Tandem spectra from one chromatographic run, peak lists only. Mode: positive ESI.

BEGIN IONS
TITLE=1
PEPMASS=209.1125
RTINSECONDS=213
209.110 999
191.112 34
177.041 103
164.097 36
153.094 53
151.117 72
149.060 894
139.066 81
125.098 79
105.019 71
END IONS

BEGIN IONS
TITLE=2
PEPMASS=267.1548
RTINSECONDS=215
267.154 999
265.237 48
250.137 113
247.064 62
245.109 89
232.133 65
175.055 71
163.075 75
150.092 65
84.077 95
END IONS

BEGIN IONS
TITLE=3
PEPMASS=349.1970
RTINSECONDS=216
349.196 999
347.156 277
313.245 95
313.168 154
295.225 85
265.134 91
263.143 144
251.088 106
249.108 108
225.121 91
217.036 93
213.173 87
212.067 169
211.122 133
207.069 125
194.079 106
193.074 152
167.067 125
165.042 93
151.092 112
130.090 108
112.113 112
END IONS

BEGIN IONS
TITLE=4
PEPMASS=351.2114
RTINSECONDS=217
351.211 999
349.706 45
349.190 755
349.116 60
335.216 79
335.186 62
335.111 114
333.036 60
324.017 92
293.101 114
282.998 107
277.143 47
277.045 73
249.142 90
247.102 73
246.891 36
245.117 274
217.072 116
149.057 300
105.031 58
END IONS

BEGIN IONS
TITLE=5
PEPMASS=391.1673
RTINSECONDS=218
389.175 999
389.125 723
381.156 500
373.182 689
343.183 439
304.180 431
283.133 723
271.133 517
251.130 448
249.134 482
233.068 594
221.104 508
217.103 500
211.099 465
207.143 431
177.022 405
175.062 560
172.051 534
169.090 741
167.030 465
149.079 422
149.024 637
END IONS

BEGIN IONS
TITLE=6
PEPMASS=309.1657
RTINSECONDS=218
309.167 999
307.198 278
307.158 182
293.209 170
293.174 229
291.115 267
283.027 120
275.202 144
273.107 123
251.190 255
235.198 103
217.064 164
216.030 193
215.132 105
215.023 185
209.077 111
199.099 173
182.010 185
181.074 103
169.084 114
151.158 100
129.093 138
END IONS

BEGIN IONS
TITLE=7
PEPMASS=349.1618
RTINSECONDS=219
349.158 999
347.251 100
347.229 72
347.178 74
347.149 103
335.168 84
313.219 74
307.184 67
281.103 95
258.071 83
253.191 141
235.120 77
233.060 84
226.077 83
217.141 107
217.121 96
199.042 72
178.995 84
177.065 90
167.061 107
163.080 65
149.054 102
END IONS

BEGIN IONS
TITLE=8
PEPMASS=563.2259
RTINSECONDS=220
385.114 30
365.112 32
359.192 32
355.260 36
353.161 48
351.175 60
340.396 34
340.097 41
339.104 74
338.105 230
337.100 999
337.008 57
319.151 53
316.101 35
250.115 81
249.107 219
235.059 31
233.078 60
END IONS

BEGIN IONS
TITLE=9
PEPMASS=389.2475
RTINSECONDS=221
389.245 999
387.167 115
387.139 74
370.254 51
347.154 57
332.120 49
327.113 50
301.101 62
273.047 75
245.140 51
244.052 49
233.080 106
226.101 62
217.139 58
209.093 80
203.038 57
181.078 61
167.106 79
155.034 47
151.041 52
149.086 93
125.046 50
END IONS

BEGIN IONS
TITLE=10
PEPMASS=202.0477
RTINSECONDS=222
194.002 708
183.142 416
183.095 749
178.998 687
146.085 999
103.071 479
END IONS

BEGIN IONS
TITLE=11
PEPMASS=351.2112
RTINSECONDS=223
351.208 999
349.158 321
312.065 20
308.046 23
303.909 22
288.058 20
285.186 26
267.096 16
265.141 22
249.146 21
247.096 17
223.124 26
215.028 19
210.088 17
198.021 23
181.110 29
164.985 21
137.044 54
123.111 38
105.033 39
101.052 27
97.056 32
END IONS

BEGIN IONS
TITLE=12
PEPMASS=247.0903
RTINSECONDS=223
247.093 999
201.172 148
175.143 185
163.107 141
160.975 155
155.099 185
124.948 111
124.083 196
105.026 207
76.037 207
END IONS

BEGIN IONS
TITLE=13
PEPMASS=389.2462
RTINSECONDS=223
389.247 999
387.141 266
371.148 235
369.129 182
352.225 216
351.189 235
332.218 190
285.079 258
280.082 220
279.153 270
240.067 235
234.084 220
233.047 213
225.071 182
217.077 950
197.011 201
189.075 266
179.070 228
178.086 247
174.092 182
155.102 190
121.099 232
END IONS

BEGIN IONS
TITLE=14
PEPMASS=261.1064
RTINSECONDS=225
261.106 999
259.125 73
259.092 99
227.149 103
207.132 106
203.069 79
186.035 71
125.096 73
117.015 117
109.100 103
109.057 81
END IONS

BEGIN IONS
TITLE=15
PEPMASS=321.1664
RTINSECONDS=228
321.163 999
319.176 131
319.144 243
319.119 131
317.160 120
304.867 51
261.089 120
249.060 149
247.164 203
215.063 127
203.068 469
195.110 229
172.051 182
165.048 120
159.070 222
143.105 142
123.068 287
85.113 105
END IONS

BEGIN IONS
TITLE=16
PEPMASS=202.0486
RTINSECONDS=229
202.046 999
176.014 172
163.108 127
END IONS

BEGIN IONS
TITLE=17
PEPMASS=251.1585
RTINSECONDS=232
251.159 999
247.074 62
235.174 64
204.065 104
192.068 46
188.148 106
177.054 35
168.109 144
133.945 148
END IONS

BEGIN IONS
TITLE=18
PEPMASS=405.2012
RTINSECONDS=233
403.220 153
403.158 153
388.199 347
387.197 999
385.231 193
373.215 150
337.081 185
281.176 188
275.193 150
245.128 191
232.131 156
228.133 300
227.124 557
227.096 185
226.068 147
223.081 156
213.112 185
174.067 150
171.098 240
163.073 280
149.077 156
125.093 173
END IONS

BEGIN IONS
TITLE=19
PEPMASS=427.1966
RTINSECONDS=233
427.192 999
425.259 142
425.210 195
425.101 74
407.186 84
395.239 80
387.226 74
332.226 110
310.191 97
309.067 84
267.012 94
261.182 79
245.065 101
240.972 76
225.076 74
225.038 93
195.115 88
192.097 82
183.129 77
172.104 79
167.066 84
111.079 150
END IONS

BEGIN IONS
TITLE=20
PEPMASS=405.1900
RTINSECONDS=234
403.187 208
403.148 208
390.094 226
389.184 223
388.203 535
387.204 999
387.167 460
369.194 264
270.087 223
269.135 791
269.094 223
245.137 375
243.126 241
235.089 256
227.123 598
217.102 323
199.098 568
189.100 360
170.075 238
164.076 215
143.070 226
93.069 327
END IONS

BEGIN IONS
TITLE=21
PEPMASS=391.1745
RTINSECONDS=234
389.224 624
389.183 708
375.223 999
373.219 676
353.179 520
333.167 645
295.183 895
263.146 676
261.106 531
245.142 697
233.074 635
231.119 728
221.141 552
217.131 510
214.099 510
204.067 666
183.092 479
149.097 635
149.073 718
132.088 676
129.086 749
106.070 728
END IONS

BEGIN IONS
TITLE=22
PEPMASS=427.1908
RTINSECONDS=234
425.208 999
425.050 209
407.168 113
393.234 113
383.111 142
365.141 116
350.230 133
321.126 148
309.088 130
303.163 139
287.132 200
284.152 125
281.134 119
271.088 171
249.039 130
241.084 162
233.076 232
191.063 171
183.067 136
149.050 229
139.115 180
109.059 122
END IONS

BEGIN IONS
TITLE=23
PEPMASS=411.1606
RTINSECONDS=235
411.162 999
409.228 356
409.119 85
393.185 85
391.249 68
391.197 121
387.066 109
369.130 85
368.039 126
351.197 79
351.144 81
342.151 87
331.223 81
297.199 128
291.101 89
252.119 89
217.125 109
209.083 89
195.095 109
183.109 119
155.100 79
121.102 132
END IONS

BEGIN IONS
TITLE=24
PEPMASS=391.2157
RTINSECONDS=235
389.145 95
374.217 231
373.219 999
373.142 74
355.214 272
348.076 77
327.211 65
291.118 69
263.143 64
248.132 74
245.125 205
232.107 77
231.114 149
228.128 70
223.102 70
221.154 69
217.146 85
213.104 112
203.127 89
175.086 89
149.042 69
105.037 70
END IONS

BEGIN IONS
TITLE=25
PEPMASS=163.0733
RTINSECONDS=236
163.073 999
106.037 14
105.030 328
END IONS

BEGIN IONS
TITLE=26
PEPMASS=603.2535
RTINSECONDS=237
367.129 38
366.136 138
365.132 999
363.174 36
262.105 63
261.112 173
261.076 31
END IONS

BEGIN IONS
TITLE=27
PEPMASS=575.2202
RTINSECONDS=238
367.170 61
366.143 138
365.136 530
365.045 31
363.150 30
359.074 45
339.171 35
338.106 243
337.101 999
285.085 32
263.114 33
262.109 59
261.108 542
233.075 72
225.143 30
198.145 32
175.108 35
95.079 37
END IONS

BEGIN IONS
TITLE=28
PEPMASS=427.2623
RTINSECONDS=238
427.259 999
425.218 116
408.201 58
400.053 72
369.150 80
324.071 76
319.167 76
310.144 59
282.175 73
270.148 59
265.143 86
251.156 103
251.132 96
219.070 87
217.105 56
205.032 75
165.087 113
157.101 82
143.071 69
115.056 54
105.036 62
97.098 79
END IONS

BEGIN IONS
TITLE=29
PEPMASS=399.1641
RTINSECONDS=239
397.165 891
397.133 577
383.251 577
381.218 758
365.197 999
355.173 698
351.191 493
337.204 758
337.104 734
333.154 541
299.046 554
243.092 794
235.077 481
233.012 614
232.138 530
203.061 469
197.091 601
192.033 517
186.137 590
139.069 698
127.070 722
99.042 601
END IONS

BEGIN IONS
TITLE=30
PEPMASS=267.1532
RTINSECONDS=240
267.154 999
257.117 33
251.227 24
249.139 177
247.127 87
245.041 87
224.138 126
216.003 107
215.026 107
189.128 98
189.099 39
174.988 113
155.046 116
143.074 100
123.117 83
END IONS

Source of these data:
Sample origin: Homo sapiens
Instrument: maXis
Sample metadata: extract: 80% methanol; treatment: decomposition of donor body outdoors; method: reverse phase C18, positive ESI, maXis II; material: skin swab; clinical group: deceased
Data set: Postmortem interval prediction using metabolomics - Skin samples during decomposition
